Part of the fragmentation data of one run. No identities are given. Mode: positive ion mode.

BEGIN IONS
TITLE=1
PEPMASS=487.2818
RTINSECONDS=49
59.063 23
73.076 1
101.111 1
119.093 1
232.993 6
257.056 2
311.224 4
313.118 11
314.117 5
369.181 3
369.264 2
370.294 100
371.078 1
427.016 6
427.066 1
427.233 12
427.320 4
445.009 1
445.247 44
445.283 6
445.333 8
487.285 49
END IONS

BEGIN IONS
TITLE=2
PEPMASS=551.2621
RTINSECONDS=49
59.063 31
137.073 6
146.884 6
148.892 5
232.994 9
311.223 16
313.120 16
314.126 6
342.920 5
357.048 5
367.203 7
368.997 8
370.193 9
370.296 100
371.408 11
371.698 10
415.214 17
417.065 13
427.238 25
427.288 6
445.023 9
445.251 51
445.296 7
453.166 14
487.282 60
487.360 12
491.122 6
551.267 80
END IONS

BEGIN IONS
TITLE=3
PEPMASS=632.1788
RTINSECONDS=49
437.194 3
438.197 11
483.130 1
497.143 2
498.152 17
543.149 2
557.165 82
614.165 1
616.178 100
632.170 8
END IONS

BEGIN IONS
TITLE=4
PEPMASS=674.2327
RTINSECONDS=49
437.194 2
438.195 8
498.147 3
555.165 2
557.164 19
614.180 72
616.176 100
632.171 7
638.160 1
656.170 2
674.229 17
END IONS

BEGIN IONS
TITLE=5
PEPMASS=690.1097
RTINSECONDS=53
451.739 1
453.168 100
557.164 2
610.145 7
614.175 1
616.177 24
617.181 2
630.166 4
632.174 7
654.138 2
672.144 13
690.110 59
END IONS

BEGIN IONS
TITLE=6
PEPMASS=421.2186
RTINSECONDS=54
153.073 10
182.838 2
184.854 2
195.036 65
268.950 11
287.148 12
310.993 11
311.009 3
311.229 2
312.227 3
314.005 3
315.135 5
326.038 2
329.008 24
329.247 8
329.261 4
339.215 3
341.262 5
353.044 8
353.267 4
353.294 2
370.301 5
371.055 100
371.187 2
371.201 3
371.222 4
371.300 48
421.217 91
END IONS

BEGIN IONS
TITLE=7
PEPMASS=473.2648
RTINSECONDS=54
59.064 48
303.120 2
437.195 67
473.265 100
END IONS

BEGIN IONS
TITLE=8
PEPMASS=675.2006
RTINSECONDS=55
415.211 4
473.265 4
498.155 1
514.316 20
514.395 2
544.156 1
556.168 2
557.166 2
558.166 4
571.180 3
614.184 5
615.186 60
616.178 19
617.181 100
639.159 1
657.175 2
END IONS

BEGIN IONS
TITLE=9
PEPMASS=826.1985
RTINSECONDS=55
514.321 2
544.151 1
555.168 1
556.169 4
557.161 3
558.167 7
560.156 1
571.176 2
614.183 5
615.185 58
616.178 34
617.181 100
632.173 34
657.171 2
675.225 24
808.191 2
826.202 56
END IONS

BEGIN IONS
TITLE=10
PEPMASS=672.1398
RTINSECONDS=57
496.154 3
555.168 20
610.148 1
614.182 100
617.185 1
654.128 4
672.141 11
END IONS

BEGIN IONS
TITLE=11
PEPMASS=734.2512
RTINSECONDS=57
555.167 2
557.164 1
614.181 14
616.177 100
617.178 1
638.157 3
656.169 5
672.139 5
672.235 1
674.230 22
734.250 9
END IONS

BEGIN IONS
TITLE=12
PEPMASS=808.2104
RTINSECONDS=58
555.167 2
557.167 2
614.181 91
616.178 67
617.182 1
656.170 4
674.231 9
734.145 2
734.253 3
805.655 1
808.211 100
END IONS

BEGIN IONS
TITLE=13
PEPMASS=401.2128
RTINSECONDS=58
59.063 13
211.207 2
313.236 8
331.046 1
341.095 2
371.141 1
372.062 2
372.311 100
END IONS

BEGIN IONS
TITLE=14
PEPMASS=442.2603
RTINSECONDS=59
100.113 11
119.085 1
135.077 1
195.037 1
207.072 1
263.129 23
289.075 2
313.236 6
313.272 1
341.093 1
371.152 2
372.273 2
372.311 100
374.997 2
397.198 19
401.202 33
401.301 3
401.338 2
442.259 18
END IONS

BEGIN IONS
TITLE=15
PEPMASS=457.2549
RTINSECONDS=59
59.063 42
60.067 4
119.085 5
133.100 19
135.080 8
159.115 3
161.132 88
177.128 7
180.980 2
195.033 3
263.129 38
313.245 4
314.982 3
323.191 2
345.139 2
371.144 2
372.310 70
396.985 8
397.203 14
397.233 3
401.200 15
401.292 4
407.255 3
442.258 29
442.301 9
442.338 2
442.397 2
457.256 100
END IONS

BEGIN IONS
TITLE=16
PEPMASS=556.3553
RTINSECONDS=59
100.112 5
104.102 2
159.115 4
161.132 28
162.955 7
177.125 5
261.113 3
263.128 9
323.187 2
327.209 3
361.277 5
372.310 21
396.990 3
397.200 10
401.189 3
401.206 5
442.257 14
442.313 4
457.160 3
457.184 3
457.213 2
457.258 100
457.320 11
457.356 7
497.206 38
500.243 2
539.410 4
556.362 53
END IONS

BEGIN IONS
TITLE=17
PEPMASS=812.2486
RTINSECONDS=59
457.258 2
497.209 1
556.281 5
556.362 2
558.169 2
559.168 2
616.179 10
617.180 38
618.183 100
809.650 1
END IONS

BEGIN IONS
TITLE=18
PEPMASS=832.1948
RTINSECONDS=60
498.148 1
521.143 3
558.163 1
559.173 2
594.170 4
612.178 1
616.176 5
617.178 21
618.184 56
626.162 1
638.159 8
656.170 15
811.205 1
812.118 1
812.215 46
832.191 100
END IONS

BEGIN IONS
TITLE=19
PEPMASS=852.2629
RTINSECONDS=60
521.143 6
557.161 2
594.171 4
612.185 2
616.177 61
617.178 3
618.183 9
626.161 2
638.163 3
656.171 28
772.095 2
812.216 10
832.190 100
852.256 80
END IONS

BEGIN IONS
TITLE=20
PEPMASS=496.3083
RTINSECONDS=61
100.113 7
119.085 1
184.073 29
185.077 7
186.078 5
263.128 32
283.176 4
285.242 2
391.222 1
397.202 29
450.300 10
468.309 100
478.326 2
479.357 1
479.388 2
496.312 73
END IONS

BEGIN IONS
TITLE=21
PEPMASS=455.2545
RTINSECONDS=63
59.063 52
156.092 1
199.111 1
263.128 30
397.202 100
397.315 2
455.254 49
END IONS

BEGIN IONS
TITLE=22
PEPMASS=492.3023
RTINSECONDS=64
104.106 2
184.072 23
195.037 5
251.049 1
263.130 3
285.240 6
296.248 3
307.109 1
309.249 1
363.172 6
390.975 2
397.201 20
397.291 2
408.979 2
419.233 2
431.217 57
433.219 2
455.162 3
455.212 2
455.254 39
455.309 2
474.292 3
474.302 6
475.299 7
490.290 100
490.354 6
492.308 66
END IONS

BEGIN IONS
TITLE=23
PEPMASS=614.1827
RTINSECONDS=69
367.193 1
385.278 1
407.254 3
496.150 1
531.248 12
547.222 9
555.168 12
588.445 1
590.322 28
606.296 32
612.263 1
614.182 100
END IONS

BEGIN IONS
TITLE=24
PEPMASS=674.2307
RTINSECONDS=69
555.168 4
557.163 4
590.321 2
606.295 2
614.182 39
616.177 100
674.230 21
END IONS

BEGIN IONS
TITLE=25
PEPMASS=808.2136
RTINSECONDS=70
555.167 2
557.163 2
614.181 72
616.177 100
674.231 13
734.258 4
808.211 77
END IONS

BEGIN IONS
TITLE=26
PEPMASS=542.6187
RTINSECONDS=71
86.098 3
146.982 27
184.074 4
337.274 28
354.281 2
359.257 5
384.070 2
385.275 96
467.270 2
483.249 100
525.180 3
526.303 23
540.614 2
END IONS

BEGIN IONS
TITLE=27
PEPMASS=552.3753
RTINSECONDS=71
104.110 1
146.981 3
184.074 6
240.100 1
337.275 14
359.257 3
385.274 7
476.309 2
483.250 43
494.325 30
526.299 3
526.348 1
540.607 1
542.324 100
552.372 2
END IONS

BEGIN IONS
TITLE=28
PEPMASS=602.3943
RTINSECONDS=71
184.074 37
337.275 2
385.276 1
483.250 5
494.324 10
526.331 4
542.323 16
544.341 100
602.395 8
END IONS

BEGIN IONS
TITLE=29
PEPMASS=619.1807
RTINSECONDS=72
184.074 43
483.253 2
486.289 1
494.323 3
503.270 1
526.328 3
542.325 5
542.616 1
544.341 100
558.159 1
559.292 2
560.169 3
602.333 3
602.398 6
619.187 31
END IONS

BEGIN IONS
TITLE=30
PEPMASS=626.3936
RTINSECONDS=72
104.107 2
184.074 24
483.250 1
494.329 1
510.284 1
526.334 2
542.322 3
544.341 37
550.330 4
559.174 1
559.294 2
560.167 4
566.307 1
566.537 2
568.341 100
602.327 2
602.402 2
618.313 1
619.184 28
619.313 13
626.392 7
END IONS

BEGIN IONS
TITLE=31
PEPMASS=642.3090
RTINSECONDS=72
104.107 2
162.948 1
184.073 15
240.099 1
282.041 1
327.219 1
343.195 10
463.188 2
479.188 4
510.277 1
523.209 3
526.257 7
526.333 2
544.340 16
550.330 6
560.164 2
566.314 2
566.549 2
568.341 87
582.287 21
602.390 2
618.186 1
619.181 10
619.310 6
626.335 11
626.392 6
640.281 1
642.308 100
END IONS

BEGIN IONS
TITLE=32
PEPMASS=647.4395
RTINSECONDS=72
104.108 12
184.074 1
343.195 17
463.178 1
463.194 2
467.187 1
479.191 6
497.195 1
523.221 4
526.262 9
526.332 2
544.343 7
550.330 2
568.340 33
582.286 23
619.180 6
619.317 3
626.327 5
626.388 2
640.286 2
642.306 100
642.468 1
647.440 78
END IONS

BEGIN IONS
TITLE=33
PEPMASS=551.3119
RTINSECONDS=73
104.107 2
181.026 1
184.074 40
240.100 3
258.109 1
311.260 4
417.243 2
476.313 13
492.276 2
494.325 100
END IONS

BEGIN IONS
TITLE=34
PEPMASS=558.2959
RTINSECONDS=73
162.955 5
181.026 1
184.074 5
198.089 1
240.099 2
304.957 1
311.261 1
319.195 1
320.008 1
337.274 2
343.204 1
417.243 1
443.192 1
473.195 1
476.315 8
479.189 2
492.276 2
494.324 59
497.192 1
499.222 24
502.263 2
502.333 1
523.210 1
526.329 1
550.348 1
551.340 10
556.535 1
558.295 100
END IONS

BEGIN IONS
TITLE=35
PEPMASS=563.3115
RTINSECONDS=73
86.098 1
104.108 4
162.950 2
184.072 3
240.100 8
319.195 1
337.276 3
343.195 8
361.271 3
463.185 1
473.196 2
476.309 3
479.183 8
494.323 26
497.193 1
499.225 26
502.260 3
502.332 1
503.184 2
523.216 3
526.260 3
526.330 6
550.333 3
551.321 6
551.353 3
558.295 100
563.312 7
END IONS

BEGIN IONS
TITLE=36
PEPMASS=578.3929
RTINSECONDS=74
146.983 2
184.074 35
361.272 2
383.259 3
502.329 3
507.250 35
518.700 1
520.341 100
551.311 1
563.314 2
566.323 42
578.392 8
END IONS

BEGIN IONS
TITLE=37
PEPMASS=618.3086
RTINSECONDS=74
104.108 3
184.074 22
319.196 4
337.205 2
439.194 2
443.193 2
455.185 3
473.200 2
499.216 4
500.154 3
502.261 6
502.337 3
507.251 10
520.341 81
551.314 3
557.161 2
558.167 3
558.287 13
559.171 33
563.311 5
566.323 11
578.398 5
603.174 1
616.230 2
618.310 100
END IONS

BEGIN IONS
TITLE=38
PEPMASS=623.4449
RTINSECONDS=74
104.108 6
319.199 2
337.204 1
443.191 1
455.186 1
473.196 2
499.153 2
500.158 4
502.266 2
502.318 1
520.341 7
545.152 1
551.312 1
557.159 2
558.158 2
558.289 6
559.171 20
563.314 2
566.315 1
618.184 100
618.311 24
623.441 44
END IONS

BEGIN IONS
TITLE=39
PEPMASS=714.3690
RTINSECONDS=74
184.074 26
502.329 3
520.340 100
559.169 3
563.313 2
618.180 14
618.309 4
623.441 10
654.130 3
672.136 5
714.369 16
END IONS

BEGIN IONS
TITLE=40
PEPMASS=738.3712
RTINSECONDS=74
184.074 14
520.342 2
526.330 4
544.341 100
563.312 1
705.479 3
722.507 23
738.370 15
END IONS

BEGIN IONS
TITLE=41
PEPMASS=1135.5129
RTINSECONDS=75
184.075 1
520.339 1
526.328 1
544.341 13
568.340 3
616.176 5
1087.676 30
1131.915 1
1135.511 100
END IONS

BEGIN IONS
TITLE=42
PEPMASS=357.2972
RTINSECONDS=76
67.056 6
69.073 6
83.087 2
109.101 2
121.106 7
135.116 11
147.118 3
149.130 6
155.109 3
163.148 6
165.091 8
165.129 2
165.160 3
167.145 3
227.127 8
228.135 4
235.238 2
245.229 4
247.243 22
263.233 8
265.253 20
281.248 3
283.260 2
299.262 20
339.288 35
355.286 100
355.317 6
357.296 21
END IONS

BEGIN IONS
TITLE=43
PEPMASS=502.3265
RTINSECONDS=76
119.087 1
133.102 1
147.117 1
157.101 1
171.117 1
203.180 4
269.228 3
330.281 2
360.140 1
361.275 100
424.343 14
448.344 24
484.283 2
END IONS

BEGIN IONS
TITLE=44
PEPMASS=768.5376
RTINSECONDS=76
166.063 2
184.074 100
258.113 2
385.275 2
491.260 1
509.252 4
550.330 25
568.341 96
751.516 3
768.541 30
END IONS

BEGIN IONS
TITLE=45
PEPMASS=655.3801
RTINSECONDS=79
184.073 21
258.115 1
343.193 2
523.223 22
526.332 11
544.338 10
580.443 1
582.294 97
614.142 1
614.179 9
653.318 1
655.382 100
END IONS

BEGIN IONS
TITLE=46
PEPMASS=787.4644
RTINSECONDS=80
291.232 2
623.366 1
743.434 6
749.507 13
766.533 100
787.461 72
END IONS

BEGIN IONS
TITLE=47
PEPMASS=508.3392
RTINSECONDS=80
60.088 1
184.073 81
465.265 5
491.278 1
508.337 100
END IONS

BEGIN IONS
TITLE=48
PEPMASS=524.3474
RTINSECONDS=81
104.108 7
157.100 2
164.010 4
184.073 75
185.076 11
186.076 11
187.082 5
188.083 2
195.000 1
361.269 8
383.254 4
401.262 4
447.265 3
463.222 6
481.230 45
490.336 5
491.290 2
504.327 3
506.343 7
508.243 11
508.285 4
508.338 91
524.353 100
END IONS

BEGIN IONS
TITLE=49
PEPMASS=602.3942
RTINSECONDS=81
104.107 2
184.073 12
247.208 2
291.231 3
447.260 2
483.250 3
526.329 5
531.249 2
542.321 4
542.623 1
544.340 100
573.399 13
590.322 2
590.428 32
602.394 8
END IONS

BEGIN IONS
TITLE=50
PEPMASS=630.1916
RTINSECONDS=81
184.075 5
526.328 8
544.341 78
557.162 3
571.181 4
573.399 3
590.317 2
590.428 11
602.335 5
602.396 4
609.434 1
611.357 100
611.470 1
613.446 1
630.193 63
END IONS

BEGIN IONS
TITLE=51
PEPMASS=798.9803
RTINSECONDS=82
104.108 1
291.236 3
491.300 1
502.324 1
617.147 1
617.184 2
617.427 16
634.453 60
683.434 100
END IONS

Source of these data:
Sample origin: Mus musculus
Study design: Agouti mouse dams were fed control, Mediterranean or western diets before and during pregnancy and lactation. Plasma lipidomics of offspring at about 10 months of age tests whether prenatal diet changes lipid composition and metabolic risk.
Sample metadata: time: 10.1 months of age; method: QTOF positive mode; material: plasma; treatment: Mediterranean diet (maternal)
Dataset: Metabolomics Workbench ST000779 - GNPS - Lipidomics pilot project for mice exposure to bisphenol A and high fat diets
Keywords: Metabolomics Workbench, ST000779, MS analysis
